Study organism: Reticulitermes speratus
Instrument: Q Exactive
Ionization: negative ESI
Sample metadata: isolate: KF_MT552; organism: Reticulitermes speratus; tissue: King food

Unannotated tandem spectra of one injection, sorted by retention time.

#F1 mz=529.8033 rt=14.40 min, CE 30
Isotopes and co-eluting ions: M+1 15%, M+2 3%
269.701=100
227.212=93
61.036=91
189.219=91
103.959=89

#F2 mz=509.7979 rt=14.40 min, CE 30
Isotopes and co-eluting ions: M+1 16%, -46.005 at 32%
287.901=100
171.113=96
292.200=84
174.956=83
398.441=81
89.080=80
133.830=78
389.294=77
174.971=77
75.056=73

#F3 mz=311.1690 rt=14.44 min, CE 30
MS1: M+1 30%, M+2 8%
311.169=100
136.908=7
174.956=5
56.912=3

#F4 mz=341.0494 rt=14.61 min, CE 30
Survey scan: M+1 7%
313.054=100
251.054=46
295.043=42
223.059=25
146.937=19
267.048=15
102.947=14
207.944=13
327.952=12
195.143=12

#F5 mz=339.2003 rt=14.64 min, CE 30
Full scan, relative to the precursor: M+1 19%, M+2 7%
339.200=100
146.937=12
102.947=11
183.011=8
313.855=5
100.094=5
103.919=5
279.166=5
238.299=4
95.930=4

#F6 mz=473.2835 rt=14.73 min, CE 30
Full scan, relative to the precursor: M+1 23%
473.283=100
205.159=3
210.068=2
141.135=2
305.705=2
67.953=2
124.920=2

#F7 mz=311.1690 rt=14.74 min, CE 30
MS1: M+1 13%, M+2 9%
311.169=100
103.919=11
199.871=7
183.011=7
174.955=5
222.798=4
158.816=4
295.067=4
262.179=3

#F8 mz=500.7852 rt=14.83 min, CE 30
243.742=100
322.136=89
235.286=82
57.011=75
65.010=72
138.908=69

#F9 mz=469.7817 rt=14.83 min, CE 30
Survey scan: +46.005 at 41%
91.577=100
103.919=62
91.572=58
386.398=52
348.227=49
123.308=48
114.456=38
77.378=36
66.600=34

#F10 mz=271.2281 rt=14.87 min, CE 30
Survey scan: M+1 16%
59.012=100
271.228=94
224.964=78
180.975=70
242.976=63
183.912=47
225.000=32
225.222=30
152.981=29
168.085=26

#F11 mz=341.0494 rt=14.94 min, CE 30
313.054=100
295.043=59
267.048=45
251.054=42
223.058=30
91.038=20
146.937=15
116.987=15
194.878=14
90.949=13

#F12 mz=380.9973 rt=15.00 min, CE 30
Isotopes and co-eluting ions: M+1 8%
91.573=100
91.578=97
103.919=60
59.287=48
162.435=47
119.876=46
87.140=46
56.010=45
84.667=42
